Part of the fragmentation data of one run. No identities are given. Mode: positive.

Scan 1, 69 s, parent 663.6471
(495.172 | 11);(496.099 | 5);(504.158 | 2);(551.306 | 64);(552.227 | 20);(552.426 | 3);(553.280 | 4);(599.023 | 2);(607.281 | 100);(608.271 | 44);(609.217 | 7);(616.049 | 3);(616.847 | 2);(646.059 | 3);(647.031 | 3)

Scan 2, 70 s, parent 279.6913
(123.053 | 5);(125.121 | 4);(147.140 | 10);(153.023 | 10);(167.042 | 4);(169.116 | 4);(175.147 | 9);(180.060 | 100);(182.067 | 5);(185.062 | 4);(189.091 | 6);(199.143 | 4);(208.081 | 6);(215.060 | 4);(218.015 | 4);(219.133 | 5);(219.899 | 4);(220.188 | 10);(224.803 | 4);(234.950 | 4);(235.850 | 4);(237.023 | 5);(243.091 | 6);(245.130 | 29);(249.016 | 6);(252.191 | 7);(260.087 | 6);(263.130 | 4)

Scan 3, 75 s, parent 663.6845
(332.054 | 2);(335.076 | 5);(490.815 | 2);(495.299 | 15);(496.174 | 6);(511.053 | 3);(551.244 | 51);(552.254 | 18);(552.835 | 2);(553.156 | 4);(601.018 | 2);(607.299 | 100);(608.229 | 32);(609.298 | 4);(616.128 | 4);(640.074 | 2);(646.709 | 2);(661.982 | 2)

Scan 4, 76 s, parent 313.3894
(109.123 | 16);(111.084 | 18);(123.160 | 73);(124.966 | 41);(137.100 | 40);(138.991 | 34);(140.960 | 26);(182.085 | 38);(217.865 | 25);(223.084 | 16);(237.272 | 17);(238.964 | 51);(239.147 | 33);(244.053 | 25);(248.928 | 27);(253.964 | 40);(255.147 | 16);(256.995 | 56);(266.710 | 71);(269.991 | 32);(272.022 | 29);(285.066 | 29);(286.054 | 28);(288.897 | 28);(293.953 | 34);(294.121 | 26);(296.291 | 100);(296.947 | 66)

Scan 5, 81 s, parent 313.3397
(103.054 | 15);(109.129 | 30);(125.036 | 25);(150.991 | 16);(157.959 | 15);(159.204 | 11);(175.087 | 22);(177.022 | 43);(183.115 | 15);(215.116 | 26);(222.084 | 13);(225.119 | 17);(239.024 | 11);(239.810 | 13);(243.147 | 14);(254.022 | 12);(257.202 | 24);(267.991 | 13);(274.710 | 21);(279.084 | 17);(279.959 | 31);(283.897 | 20);(290.802 | 10);(293.920 | 18);(295.897 | 27);(296.309 | 100);(300.878 | 14);(311.241 | 32)

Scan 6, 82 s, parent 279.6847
(120.081 | 9);(135.172 | 5);(139.043 | 5);(148.087 | 9);(149.169 | 10);(149.965 | 6);(153.062 | 18);(157.866 | 5);(163.069 | 8);(164.189 | 6);(167.006 | 6);(180.021 | 100);(181.078 | 7);(182.100 | 13);(200.975 | 8);(205.032 | 8);(218.988 | 19);(221.072 | 6);(234.928 | 8);(243.035 | 10);(243.241 | 4);(245.165 | 12);(261.147 | 13);(261.972 | 7);(262.156 | 6);(263.051 | 12);(263.207 | 6);(263.865 | 5)

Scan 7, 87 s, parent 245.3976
(107.115 | 9);(117.112 | 7);(120.023 | 13);(125.000 | 6);(129.095 | 6);(131.053 | 5);(133.053 | 12);(143.053 | 12);(145.151 | 10);(154.991 | 10);(158.153 | 10);(171.093 | 11);(173.149 | 21);(175.147 | 10);(183.087 | 16);(185.045 | 33);(199.097 | 100);(199.898 | 11);(200.156 | 10);(201.053 | 6);(203.116 | 9);(209.096 | 12);(212.928 | 7);(216.177 | 5);(217.084 | 38);(220.866 | 6);(227.124 | 47);(228.045 | 12)

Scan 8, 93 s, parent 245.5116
(120.115 | 11);(130.108 | 7);(131.081 | 15);(135.178 | 5);(145.100 | 8);(154.084 | 9);(157.118 | 14);(159.039 | 7);(160.086 | 13);(160.978 | 18);(165.053 | 5);(167.053 | 8);(171.111 | 16);(172.116 | 6);(172.975 | 10);(179.022 | 14);(185.079 | 22);(185.195 | 6);(186.084 | 11);(187.209 | 5);(199.081 | 100);(200.203 | 16);(201.107 | 11);(208.991 | 6);(213.022 | 9);(216.022 | 7);(217.152 | 39);(227.145 | 29)

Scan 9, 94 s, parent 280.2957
(123.123 | 6);(137.043 | 9);(145.068 | 7);(150.089 | 8);(152.984 | 10);(155.022 | 8);(160.985 | 7);(165.065 | 10);(173.059 | 6);(180.058 | 100);(181.030 | 15);(182.098 | 9);(199.103 | 7);(202.052 | 5);(217.260 | 13);(220.024 | 11);(233.991 | 5);(234.874 | 6);(237.103 | 11);(243.214 | 8);(245.201 | 14);(248.169 | 5);(249.043 | 6);(252.189 | 6);(261.131 | 7);(262.035 | 5);(263.060 | 15);(264.094 | 7)

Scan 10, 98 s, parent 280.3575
(109.077 | 4);(120.057 | 7);(148.011 | 9);(150.044 | 4);(153.002 | 19);(159.177 | 4);(163.147 | 4);(167.188 | 3);(177.991 | 3);(180.057 | 100);(181.089 | 12);(182.034 | 7);(183.037 | 6);(189.137 | 4);(217.112 | 7);(219.075 | 5);(221.050 | 12);(233.147 | 6);(233.908 | 6);(243.055 | 3);(245.130 | 39);(248.175 | 4);(249.077 | 4);(250.092 | 5);(261.151 | 12);(262.052 | 5);(263.148 | 21);(277.834 | 3)

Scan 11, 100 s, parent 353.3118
(165.034 | 48);(165.988 | 7);(212.084 | 12);(214.963 | 100);(215.883 | 12);(216.213 | 10);(217.015 | 12);(238.153 | 6);(253.025 | 6);(284.990 | 52);(286.138 | 14);(287.034 | 16);(289.961 | 8);(291.085 | 9);(307.210 | 13);(307.864 | 10);(312.272 | 7);(312.990 | 7);(321.024 | 18);(323.862 | 10);(325.145 | 6);(326.031 | 7);(329.797 | 11);(332.109 | 7);(334.111 | 91);(335.052 | 17);(336.046 | 16);(338.880 | 10)

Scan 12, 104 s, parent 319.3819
(135.053 | 6);(161.923 | 9);(164.983 | 9);(181.048 | 37);(182.053 | 5);(189.116 | 7);(189.990 | 8);(211.037 | 37);(212.163 | 4);(213.206 | 5);(217.084 | 4);(218.992 | 9);(221.860 | 4);(230.860 | 5);(241.116 | 15);(242.079 | 8);(251.018 | 4);(252.084 | 5);(273.335 | 8);(283.100 | 18);(284.016 | 4);(290.078 | 7);(295.985 | 6);(297.693 | 8);(300.109 | 15);(301.106 | 100);(301.795 | 7);(302.112 | 13)

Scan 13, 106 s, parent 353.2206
(165.068 | 86);(214.994 | 76);(215.975 | 17);(217.025 | 9);(225.973 | 16);(285.000 | 95);(287.051 | 17);(289.965 | 17);(292.845 | 11);(294.019 | 9);(295.996 | 9);(305.968 | 9);(306.678 | 11);(307.064 | 26);(308.250 | 10);(311.114 | 19);(321.004 | 13);(322.991 | 10);(325.100 | 14);(328.897 | 17);(331.693 | 10);(334.095 | 100);(335.052 | 27);(335.188 | 10);(335.839 | 13);(336.119 | 22);(336.692 | 13);(337.100 | 17)

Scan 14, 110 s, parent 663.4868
(334.044 | 4);(337.167 | 3);(495.286 | 10);(496.231 | 12);(504.001 | 2);(516.082 | 3);(551.237 | 71);(551.844 | 3);(552.324 | 23);(553.078 | 3);(581.020 | 3);(584.960 | 3);(590.402 | 2);(598.713 | 3);(607.302 | 100);(607.789 | 3);(608.245 | 37);(608.553 | 3);(610.945 | 2);(616.030 | 2);(617.012 | 6);(626.710 | 4);(631.031 | 4);(639.277 | 4);(642.709 | 3);(644.427 | 4);(644.820 | 3);(648.327 | 6)

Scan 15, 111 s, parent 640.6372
(196.105 | 100);(197.016 | 27);(214.040 | 56);(310.146 | 52);(311.057 | 31);(347.992 | 96);(355.866 | 45);(393.960 | 32);(427.155 | 53);(559.803 | 37);(583.054 | 27);(594.428 | 29);(594.940 | 64);(603.365 | 41);(604.055 | 34);(608.800 | 29);(609.219 | 58);(609.805 | 37);(615.616 | 35);(616.428 | 34);(617.709 | 27);(620.157 | 35);(621.088 | 68);(623.084 | 76);(623.663 | 40);(624.023 | 50);(629.887 | 54);(630.470 | 34)

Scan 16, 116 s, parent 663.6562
(334.186 | 4);(335.120 | 3);(400.078 | 4);(495.202 | 9);(496.271 | 10);(551.272 | 69);(552.245 | 35);(552.659 | 3);(585.014 | 3);(589.272 | 3);(589.867 | 3);(599.985 | 5);(607.278 | 100);(607.595 | 7);(608.279 | 42);(608.872 | 3);(609.356 | 8);(616.172 | 3);(616.555 | 3);(616.892 | 3);(618.302 | 3);(619.026 | 3);(626.897 | 3);(630.972 | 4);(631.584 | 3);(631.869 | 4);(635.931 | 4);(646.838 | 4)

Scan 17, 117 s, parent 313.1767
(145.116 | 32);(150.178 | 25);(151.165 | 26);(159.053 | 24);(169.162 | 30);(196.042 | 30);(198.053 | 19);(234.097 | 30);(243.084 | 23);(246.804 | 20);(249.022 | 23);(252.897 | 24);(254.020 | 17);(254.247 | 17);(257.108 | 19);(258.241 | 23);(267.053 | 16);(267.976 | 40);(279.319 | 38);(283.119 | 30);(283.907 | 17);(284.935 | 36);(291.085 | 20);(294.015 | 33);(295.239 | 45);(296.076 | 29);(296.322 | 100);(297.960 | 22)

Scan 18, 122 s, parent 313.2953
(109.114 | 46);(121.143 | 13);(123.097 | 33);(134.951 | 16);(137.178 | 17);(209.134 | 10);(213.084 | 10);(250.928 | 20);(256.939 | 30);(257.270 | 36);(263.928 | 15);(265.991 | 12);(267.166 | 23);(268.147 | 24);(271.710 | 12);(283.992 | 22);(285.959 | 30);(293.053 | 40);(293.869 | 23);(294.152 | 22);(294.905 | 25);(295.235 | 66);(295.741 | 27);(296.121 | 37);(296.362 | 100);(301.022 | 20);(303.084 | 29);(309.299 | 13)

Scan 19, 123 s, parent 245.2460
(120.105 | 29);(121.128 | 19);(133.104 | 10);(134.146 | 8);(142.968 | 12);(149.178 | 11);(157.125 | 22);(159.146 | 22);(163.024 | 22);(163.928 | 18);(171.151 | 10);(178.990 | 8);(185.112 | 40);(186.235 | 8);(186.996 | 12);(189.220 | 33);(199.089 | 99);(199.225 | 19);(209.125 | 20);(210.022 | 12);(213.022 | 13);(217.169 | 39);(218.084 | 12);(221.053 | 9);(226.004 | 16);(227.119 | 100);(227.741 | 13);(228.231 | 10)

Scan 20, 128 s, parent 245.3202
(117.032 | 8);(119.965 | 12);(121.146 | 7);(130.925 | 10);(144.022 | 9);(145.032 | 7);(147.080 | 11);(148.959 | 7);(152.022 | 7);(157.064 | 10);(166.991 | 17);(172.209 | 7);(183.067 | 11);(185.127 | 49);(186.866 | 10);(189.078 | 10);(191.053 | 14);(199.075 | 100);(200.159 | 13);(201.108 | 13);(203.026 | 23);(209.084 | 9);(210.147 | 9);(217.025 | 43);(223.772 | 7);(225.978 | 11);(227.120 | 59);(229.147 | 8)

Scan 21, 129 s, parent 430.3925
(191.053 | 11);(194.005 | 12);(290.084 | 14);(296.025 | 11);(299.926 | 11);(310.138 | 100);(311.067 | 28);(313.276 | 25);(331.960 | 12);(337.008 | 13);(337.989 | 16);(372.834 | 10);(383.965 | 21);(384.156 | 25);(385.047 | 26);(387.952 | 26);(397.014 | 18);(402.094 | 26);(403.154 | 32);(403.387 | 33);(403.707 | 23);(404.019 | 11);(405.336 | 14);(407.714 | 11);(411.180 | 19);(411.966 | 11);(412.463 | 17);(413.092 | 39)

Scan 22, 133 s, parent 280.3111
(105.116 | 3);(131.116 | 3);(153.048 | 12);(154.044 | 6);(156.147 | 3);(163.022 | 4);(167.116 | 7);(180.013 | 100);(181.023 | 4);(182.078 | 5);(183.167 | 3);(189.055 | 4);(198.119 | 4);(199.054 | 3);(205.095 | 6);(219.029 | 9);(219.187 | 4);(220.038 | 4);(227.204 | 6);(234.986 | 4);(237.058 | 4);(243.287 | 4);(245.068 | 19);(249.082 | 4);(252.078 | 6);(261.138 | 6);(262.035 | 4);(263.158 | 22)

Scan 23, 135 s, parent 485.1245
(249.053 | 17);(292.022 | 17);(326.093 | 34);(327.990 | 16);(339.959 | 25);(353.926 | 23);(358.022 | 16);(365.881 | 19);(366.897 | 19);(367.122 | 18);(380.148 | 24);(382.928 | 20);(410.336 | 17);(421.068 | 16);(421.967 | 26);(437.979 | 35);(438.769 | 21);(442.914 | 17);(445.417 | 26);(448.024 | 20);(453.086 | 54);(454.029 | 100);(455.981 | 56);(465.373 | 25);(466.036 | 32);(466.983 | 32);(468.070 | 58);(474.957 | 21)

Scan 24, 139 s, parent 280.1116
(112.996 | 6);(123.135 | 6);(128.928 | 7);(143.178 | 5);(148.035 | 5);(149.986 | 4);(153.060 | 13);(157.991 | 5);(166.959 | 6);(174.972 | 6);(175.959 | 6);(180.074 | 100);(181.038 | 12);(181.961 | 14);(183.115 | 4);(185.131 | 7);(189.090 | 4);(205.116 | 5);(217.020 | 7);(218.961 | 6);(219.977 | 8);(230.152 | 7);(238.056 | 4);(245.122 | 20);(260.022 | 4);(261.072 | 5);(262.077 | 9);(263.177 | 16)

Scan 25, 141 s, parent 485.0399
(254.075 | 26);(300.898 | 22);(324.027 | 26);(327.968 | 22);(334.991 | 25);(353.914 | 58);(356.916 | 27);(385.254 | 35);(407.141 | 26);(410.210 | 22);(421.160 | 47);(424.992 | 21);(438.059 | 42);(448.082 | 33);(451.750 | 26);(454.070 | 100);(455.237 | 29);(455.978 | 77);(456.547 | 26);(457.935 | 36);(458.212 | 27);(460.522 | 24);(460.898 | 32);(461.876 | 35);(462.428 | 44);(465.223 | 34);(466.001 | 37);(468.992 | 27)

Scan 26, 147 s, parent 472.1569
(191.053 | 19);(212.022 | 18);(233.991 | 24);(236.043 | 36);(240.023 | 23);(248.022 | 17);(268.013 | 24);(300.953 | 20);(310.029 | 53);(311.089 | 17);(312.087 | 18);(331.148 | 15);(338.168 | 45);(340.089 | 26);(356.834 | 21);(393.449 | 14);(415.083 | 14);(422.174 | 19);(427.844 | 15);(430.239 | 15);(435.143 | 18);(439.881 | 14);(443.027 | 21);(443.328 | 16);(444.214 | 55);(445.197 | 100);(453.823 | 14);(455.054 | 26)

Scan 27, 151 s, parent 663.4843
(334.119 | 4);(383.084 | 2);(495.195 | 10);(496.265 | 5);(497.236 | 3);(535.081 | 3);(551.203 | 58);(551.464 | 5);(551.903 | 3);(552.214 | 26);(552.391 | 5);(553.313 | 3);(593.741 | 5);(606.692 | 3);(607.304 | 100);(607.664 | 7);(608.273 | 52);(609.330 | 6);(613.785 | 3);(616.020 | 4);(616.872 | 3);(620.616 | 3);(630.939 | 7);(631.967 | 6);(639.839 | 3);(646.370 | 3);(647.346 | 5);(660.729 | 3)

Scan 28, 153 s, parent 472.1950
(157.928 | 31);(206.902 | 31);(212.059 | 31);(233.987 | 69);(262.024 | 27);(296.010 | 36);(310.182 | 100);(337.043 | 86);(338.114 | 91);(339.085 | 31);(340.134 | 44);(365.054 | 32);(393.266 | 46);(411.050 | 31);(425.089 | 39);(426.084 | 74);(427.039 | 26);(427.978 | 25);(433.025 | 40);(442.796 | 29);(444.234 | 83);(444.921 | 35);(445.158 | 30);(450.140 | 28);(450.462 | 30);(452.970 | 27);(454.455 | 29);(455.246 | 27)

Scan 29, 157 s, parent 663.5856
(495.270 | 5);(496.238 | 4);(531.834 | 2);(534.926 | 3);(551.239 | 58);(552.301 | 22);(552.688 | 2);(553.158 | 2);(587.983 | 2);(601.165 | 3);(602.289 | 2);(606.148 | 3);(606.577 | 3);(607.287 | 100);(608.287 | 42);(609.292 | 2);(616.041 | 5);(616.646 | 2);(616.996 | 4);(618.945 | 4);(619.328 | 3);(628.836 | 2);(631.029 | 3);(642.278 | 2);(644.155 | 4);(644.521 | 2);(655.782 | 3)

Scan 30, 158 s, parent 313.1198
(103.114 | 25);(123.125 | 30);(157.053 | 21);(179.209 | 29);(187.210 | 24);(207.082 | 31);(216.084 | 21);(222.022 | 60);(234.959 | 20);(235.971 | 89);(238.047 | 64);(239.195 | 38);(245.221 | 27);(248.963 | 52);(249.157 | 24);(254.241 | 51);(257.228 | 69);(261.803 | 26);(274.084 | 23);(276.211 | 27);(280.168 | 18);(291.186 | 46);(293.196 | 100);(294.179 | 33);(295.119 | 88);(296.115 | 53);(296.357 | 53);(297.001 | 54)

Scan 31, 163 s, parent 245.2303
(117.078 | 15);(118.110 | 14);(120.060 | 25);(132.115 | 9);(143.157 | 12);(146.959 | 8);(157.070 | 8);(159.097 | 55);(161.041 | 9);(163.001 | 18);(171.110 | 19);(173.144 | 7);(185.154 | 19);(186.085 | 9);(188.833 | 8);(199.129 | 100);(200.138 | 35);(203.109 | 12);(205.053 | 7);(207.022 | 8);(209.178 | 14);(217.101 | 30);(218.116 | 8);(221.874 | 11);(226.075 | 18);(227.077 | 37);(227.990 | 9);(228.915 | 18)

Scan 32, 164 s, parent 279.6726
(120.044 | 4);(123.107 | 5);(133.044 | 4);(148.054 | 8);(149.053 | 3);(153.003 | 5);(154.043 | 6);(156.147 | 5);(161.103 | 5);(165.991 | 5);(171.116 | 5);(175.928 | 4);(180.070 | 100);(182.104 | 14);(185.074 | 4);(191.022 | 4);(201.772 | 3);(204.931 | 13);(212.079 | 4);(219.021 | 7);(219.897 | 7);(227.178 | 3);(245.073 | 4);(249.087 | 9);(252.203 | 3);(261.022 | 13);(262.139 | 5);(263.179 | 22)

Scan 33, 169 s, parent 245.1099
(118.056 | 11);(119.084 | 8);(120.097 | 47);(125.127 | 9);(143.102 | 27);(145.041 | 31);(146.969 | 16);(151.111 | 22);(157.013 | 23);(159.093 | 48);(162.093 | 8);(173.064 | 16);(185.202 | 18);(186.984 | 12);(189.022 | 7);(197.928 | 7);(199.123 | 100);(200.086 | 17);(201.862 | 13);(203.845 | 7);(204.087 | 20);(209.053 | 25);(210.209 | 12);(215.079 | 16);(217.130 | 23);(226.935 | 20);(227.135 | 62);(228.959 | 16)

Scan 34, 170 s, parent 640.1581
(196.134 | 100);(214.139 | 41);(268.201 | 45);(384.066 | 40);(395.022 | 29);(427.106 | 45);(471.045 | 55);(473.529 | 28);(496.529 | 48);(540.855 | 33);(571.180 | 46);(578.025 | 49);(586.328 | 28);(589.909 | 50);(593.870 | 33);(594.151 | 29);(608.118 | 34);(609.109 | 40);(610.099 | 42);(613.398 | 36);(618.245 | 41);(621.161 | 33);(621.833 | 43);(622.215 | 35);(622.813 | 89);(631.145 | 29);(636.165 | 30);(640.156 | 37)

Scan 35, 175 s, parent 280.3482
(123.136 | 16);(148.081 | 5);(149.141 | 6);(150.059 | 8);(151.018 | 3);(153.079 | 8);(154.059 | 5);(167.218 | 5);(180.024 | 100);(181.081 | 11);(182.069 | 8);(185.090 | 4);(216.967 | 5);(219.095 | 7);(219.911 | 5);(220.928 | 4);(227.074 | 9);(231.095 | 7);(232.936 | 5);(234.812 | 3);(236.217 | 3);(238.143 | 4);(245.145 | 13);(248.093 | 3);(249.092 | 9);(261.174 | 10);(263.146 | 22);(263.947 | 4)

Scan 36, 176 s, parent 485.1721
(324.122 | 24);(337.990 | 25);(354.060 | 75);(355.061 | 24);(357.037 | 47);(367.904 | 20);(383.032 | 27);(394.241 | 23);(401.361 | 20);(421.082 | 34);(422.045 | 35);(436.014 | 24);(438.933 | 34);(453.093 | 34);(454.092 | 53);(455.804 | 25);(456.067 | 100);(457.030 | 63);(458.103 | 60);(459.014 | 37);(461.825 | 36);(464.273 | 22);(467.243 | 21);(468.179 | 37);(468.810 | 25);(469.189 | 24);(475.762 | 24);(476.753 | 27)

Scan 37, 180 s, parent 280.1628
(124.085 | 7);(138.073 | 7);(148.075 | 4);(153.072 | 3);(153.998 | 4);(165.116 | 3);(169.991 | 4);(175.990 | 3);(178.105 | 4);(180.094 | 100);(180.995 | 3);(182.110 | 16);(184.989 | 4);(208.866 | 4);(218.945 | 13);(219.964 | 4);(230.067 | 8);(235.016 | 4);(235.188 | 4);(235.897 | 5);(243.195 | 8);(245.214 | 21);(248.082 | 6);(249.096 | 3);(252.065 | 3);(261.015 | 5);(262.041 | 6);(263.144 | 26)

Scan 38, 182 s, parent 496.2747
(254.048 | 8);(278.096 | 7);(333.115 | 7);(334.072 | 100);(335.130 | 36);(336.187 | 31);(367.974 | 10);(380.179 | 7);(420.932 | 13);(421.098 | 8);(421.989 | 15);(431.961 | 8);(433.197 | 7);(436.973 | 7);(450.325 | 6);(452.022 | 7);(462.897 | 9);(466.024 | 9);(468.067 | 22);(469.176 | 22);(470.211 | 11);(474.306 | 8);(474.934 | 8);(476.946 | 8);(478.071 | 7);(478.898 | 7);(479.137 | 10);(479.863 | 11)

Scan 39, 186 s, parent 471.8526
(189.908 | 19);(199.990 | 15);(233.934 | 38);(261.937 | 28);(282.088 | 16);(308.152 | 24);(309.101 | 15);(310.109 | 100);(311.167 | 39);(336.080 | 25);(337.094 | 17);(338.149 | 43);(339.082 | 14);(340.120 | 16);(392.672 | 18);(394.992 | 14);(427.158 | 16);(428.030 | 17);(434.995 | 26);(442.135 | 60);(442.958 | 17);(443.543 | 18);(444.221 | 89);(445.190 | 69);(446.954 | 18);(448.276 | 18);(448.766 | 20);(449.105 | 20)

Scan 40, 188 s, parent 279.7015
(109.140 | 6);(120.112 | 10);(123.047 | 5);(137.131 | 7);(147.022 | 6);(153.023 | 8);(163.175 | 6);(180.040 | 100);(182.060 | 30);(185.165 | 5);(196.053 | 5);(199.209 | 6);(205.034 | 7);(219.133 | 7);(220.046 | 18);(228.054 | 5);(233.182 | 9);(234.022 | 6);(234.775 | 7);(234.980 | 6);(238.208 | 6);(239.853 | 5);(243.147 | 7);(245.115 | 12);(250.024 | 5);(252.148 | 7);(262.101 | 13);(263.129 | 23)

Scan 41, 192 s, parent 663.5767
(406.094 | 3);(495.249 | 17);(496.262 | 13);(526.648 | 4);(534.949 | 3);(549.201 | 4);(551.266 | 67);(552.268 | 27);(571.804 | 3);(575.120 | 3);(578.400 | 3);(589.121 | 4);(598.383 | 3);(599.962 | 3);(607.303 | 100);(608.317 | 47);(609.099 | 3);(609.415 | 4);(616.736 | 7);(631.029 | 4);(634.185 | 7);(639.324 | 4);(640.834 | 3);(643.999 | 4);(645.289 | 3);(645.706 | 6);(646.195 | 5);(647.382 | 7)

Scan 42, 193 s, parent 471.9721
(207.922 | 12);(233.973 | 63);(234.964 | 15);(268.000 | 12);(282.036 | 20);(307.990 | 12);(310.120 | 100);(312.231 | 14);(336.146 | 21);(336.909 | 12);(337.149 | 17);(338.057 | 34);(339.130 | 16);(340.110 | 20);(410.121 | 14);(412.202 | 12);(426.102 | 23);(430.147 | 14);(435.050 | 13);(437.012 | 13);(443.236 | 22);(444.180 | 68);(445.200 | 68);(446.228 | 13);(453.050 | 16);(453.280 | 12);(453.768 | 15);(455.185 | 13)

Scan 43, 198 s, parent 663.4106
(334.091 | 4);(381.988 | 4);(457.127 | 3);(495.176 | 16);(496.303 | 4);(503.019 | 4);(528.970 | 3);(549.225 | 5);(551.240 | 59);(552.205 | 19);(571.964 | 4);(587.896 | 4);(599.966 | 5);(603.181 | 3);(603.803 | 4);(607.301 | 100);(607.785 | 5);(608.285 | 38);(609.233 | 3);(616.125 | 5);(617.033 | 5);(618.104 | 3);(642.997 | 7);(643.754 | 4);(643.991 | 4);(646.652 | 4);(647.022 | 4);(655.468 | 4)

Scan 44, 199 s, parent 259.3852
(153.021 | 20);(156.029 | 18);(169.022 | 36);(179.866 | 24);(180.065 | 9);(182.031 | 50);(186.053 | 37);(187.991 | 17);(190.054 | 29);(198.959 | 47);(213.118 | 21);(215.025 | 11);(216.036 | 52);(220.018 | 17);(223.053 | 13);(232.079 | 76);(233.084 | 100);(235.896 | 21);(236.891 | 35);(237.929 | 14);(239.790 | 39);(240.235 | 52);(241.069 | 95);(241.872 | 23);(242.095 | 14);(244.179 | 13);(246.958 | 8);(257.210 | 37)

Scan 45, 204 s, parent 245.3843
(113.140 | 25);(116.932 | 11);(117.127 | 15);(118.147 | 7);(120.042 | 21);(125.115 | 11);(131.067 | 47);(133.053 | 9);(144.937 | 7);(161.137 | 20);(171.147 | 13);(183.057 | 34);(185.039 | 29);(186.146 | 15);(189.036 | 12);(189.897 | 9);(199.098 | 100);(200.104 | 8);(203.120 | 20);(203.952 | 33);(204.991 | 9);(210.178 | 7);(215.084 | 7);(217.071 | 47);(218.991 | 9);(221.772 | 15);(227.101 | 55);(228.087 | 17)

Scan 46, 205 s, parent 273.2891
(143.091 | 83);(144.093 | 100);(145.116 | 34);(159.957 | 10);(179.928 | 11);(190.143 | 5);(191.959 | 45);(197.115 | 7);(200.989 | 8);(202.960 | 15);(212.991 | 23);(218.085 | 39);(226.146 | 13);(228.147 | 32);(230.085 | 33);(230.833 | 8);(231.055 | 34);(239.084 | 12);(245.032 | 46);(253.928 | 36);(254.149 | 83);(255.118 | 77);(256.052 | 27);(256.257 | 8);(257.020 | 8);(271.022 | 11)

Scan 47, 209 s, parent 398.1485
(188.977 | 27);(236.062 | 48);(254.052 | 34);(258.152 | 38);(264.068 | 55);(270.071 | 37);(281.055 | 26);(291.968 | 31);(307.268 | 33);(310.108 | 100);(311.007 | 30);(336.272 | 27);(337.947 | 30);(351.023 | 67);(351.941 | 32);(353.035 | 33);(365.013 | 39);(368.783 | 35);(370.060 | 27);(374.073 | 41);(378.305 | 43);(378.450 | 27);(379.050 | 41);(379.987 | 62);(381.157 | 66);(387.820 | 28);(388.428 | 27);(396.241 | 32)

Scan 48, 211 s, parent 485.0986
(236.902 | 15);(243.053 | 14);(322.145 | 30);(325.866 | 21);(328.961 | 14);(354.032 | 38);(355.970 | 21);(357.031 | 55);(357.885 | 16);(358.085 | 15);(396.345 | 16);(409.012 | 19);(420.973 | 41);(438.963 | 21);(442.899 | 16);(444.129 | 17);(449.110 | 23);(450.296 | 27);(452.917 | 18);(454.131 | 58);(456.061 | 100);(457.067 | 48);(457.976 | 38);(459.141 | 25);(462.410 | 15);(466.125 | 27);(468.871 | 14);(475.366 | 16)

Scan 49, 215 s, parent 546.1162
(224.209 | 8);(313.223 | 7);(386.321 | 9);(411.179 | 8);(444.328 | 7);(456.929 | 7);(472.194 | 100);(473.237 | 28);(477.491 | 16);(483.030 | 14);(486.068 | 13);(491.880 | 10);(500.198 | 32);(501.100 | 17);(501.864 | 9);(504.006 | 7);(507.585 | 17);(518.202 | 63);(518.798 | 14);(519.197 | 31);(520.117 | 7);(526.428 | 7);(527.075 | 15);(528.179 | 31);(529.114 | 23);(530.018 | 12);(532.553 | 9);(534.540 | 7)

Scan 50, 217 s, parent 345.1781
(146.990 | 33);(148.178 | 17);(171.928 | 16);(187.084 | 44);(199.068 | 98);(213.019 | 20);(232.740 | 21);(239.178 | 16);(241.022 | 22);(244.948 | 31);(268.054 | 32);(268.929 | 18);(274.209 | 47);(284.910 | 32);(295.022 | 22);(299.025 | 23);(300.903 | 22);(306.124 | 30);(308.969 | 38);(313.092 | 100);(313.888 | 23);(317.020 | 38);(321.709 | 21);(325.936 | 37);(327.157 | 91);(328.109 | 96);(332.053 | 27);(341.305 | 17)

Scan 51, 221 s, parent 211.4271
(111.146 | 44);(138.176 | 76);(153.052 | 18);(154.981 | 62);(155.151 | 63);(183.132 | 100);(183.958 | 9);(192.108 | 50);(193.025 | 59);(194.114 | 86);(195.115 | 78)

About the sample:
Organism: Fungi
Mass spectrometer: amaZon X
Preparation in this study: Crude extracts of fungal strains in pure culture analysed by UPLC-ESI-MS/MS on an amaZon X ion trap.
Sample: material: crude extract of pure fungal culture; method: UPLC-ESI-MS/MS, amaZon X; setting: root endosphere isolate
Data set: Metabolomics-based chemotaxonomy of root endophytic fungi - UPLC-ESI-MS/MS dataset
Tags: Endophytes, Fungi
